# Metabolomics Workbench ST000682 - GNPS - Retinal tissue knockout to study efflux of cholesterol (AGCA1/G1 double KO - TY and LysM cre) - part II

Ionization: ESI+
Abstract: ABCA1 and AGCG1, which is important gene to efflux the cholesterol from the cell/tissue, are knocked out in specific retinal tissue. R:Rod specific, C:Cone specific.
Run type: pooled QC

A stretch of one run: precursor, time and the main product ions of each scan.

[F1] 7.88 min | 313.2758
57.0733 <49>
91.0551 <345>
149.0231 <999>
205.0855 <259>
309.1272 <50>
309.2269 <57>
309.2449 <57>
313.2756 <875>

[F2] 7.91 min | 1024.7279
313.2745 <467>
339.2905 <515>
577.5208 <999>
595.5329 <61>
612.5579 <256>
1024.7411 <639>

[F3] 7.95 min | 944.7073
184.0733 <86>
651.5351 <458>
777.5685 <102>
833.6423 <149>
833.7114 <161>
836.5450 <409>
836.6605 <999>

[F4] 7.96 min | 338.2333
59.0623 <999>
60.0650 <156>
60.0827 <158>

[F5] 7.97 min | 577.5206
149.0258 <18>
239.2352 <17>
251.0467 <25>
252.2688 <33>
264.2702 <378>
265.2719 <55>
279.0965 <41>
279.1591 <22>
281.1671 <32>
282.2797 <44>
292.3005 <44>
293.3025 <18>
312.3309 <17>
338.3412 <34>
366.2632 <213>
380.2828 <94>
558.5487 <40>
559.5641 <18>
577.5176 <999>

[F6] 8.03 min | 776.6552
184.0726 <141>
239.0955 <43>
355.0687 <81>
359.0283 <191>
385.2727 <57>
429.0893 <271>
579.5336 <110>
667.5243 <326>
684.2032 <999>
684.5062 <83>
699.4940 <179>
720.5638 <50>
776.6509 <516>

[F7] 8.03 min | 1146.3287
355.0664 <131>
359.0287 <49>
361.2735 <232>
371.0989 <146>
389.3059 <83>
392.2931 <176>
417.3386 <80>
429.0879 <148>
445.1172 <89>
503.1035 <40>
579.5352 <57>
611.5452 <94>
667.5300 <61>
667.6022 <55>
684.2038 <259>
699.4966 <67>
752.5601 <474>
776.5682 <102>
776.6520 <221>
808.6223 <999>
1111.2900 <101>
1146.3286 <999>

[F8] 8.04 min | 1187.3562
299.0626 <46>
355.0700 <122>
359.0266 <40>
361.2748 <65>
371.1008 <141>
392.2907 <59>
429.0892 <124>
445.1243 <108>
503.1068 <44>
684.2031 <103>
752.5620 <197>
776.6479 <91>
808.6187 <354>
1111.2919 <89>
1146.3240 <999>
1187.3558 <518>

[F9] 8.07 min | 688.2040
262.2539 <216>
264.2706 <41>
341.3053 <122>
367.3195 <45>
387.2849 <80>
431.0917 <44>
610.5889 <112>
628.5990 <999>
645.5454 <179>
646.5426 <101>
646.6103 <300>
671.5548 <126>
683.4998 <989>
688.1952 <300>

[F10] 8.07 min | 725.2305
59.0629 <93>
184.0741 <41>
262.2478 <102>
295.2397 <40>
313.2561 <44>
341.3044 <172>
387.2980 <103>
431.0958 <61>
432.0914 <41>
579.5233 <68>
610.5871 <53>
628.6003 <803>
645.5496 <147>
646.5482 <89>
646.6106 <210>
653.5392 <49>
671.5590 <137>
683.5026 <964>
688.2074 <455>
688.5822 <366>
703.5999 <999>
725.2263 <227>

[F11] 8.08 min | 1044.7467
184.0728 <126>
313.2753 <64>
341.3044 <50>
392.2926 <20>
420.3219 <36>
591.5656 <35>
628.6039 <103>
646.6116 <29>
671.5602 <20>
683.4987 <130>
688.2021 <32>
688.5861 <47>
703.6012 <148>
725.2296 <36>
725.2758 <16>
725.5261 <23>
732.5819 <291>
1044.7399 <999>

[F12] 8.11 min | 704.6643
59.0621 <124>
580.5378 <54>
602.5931 <42>
642.5793 <68>
668.5347 <999>
668.5923 <706>
678.4763 <112>
678.6517 <367>
704.6658 <483>
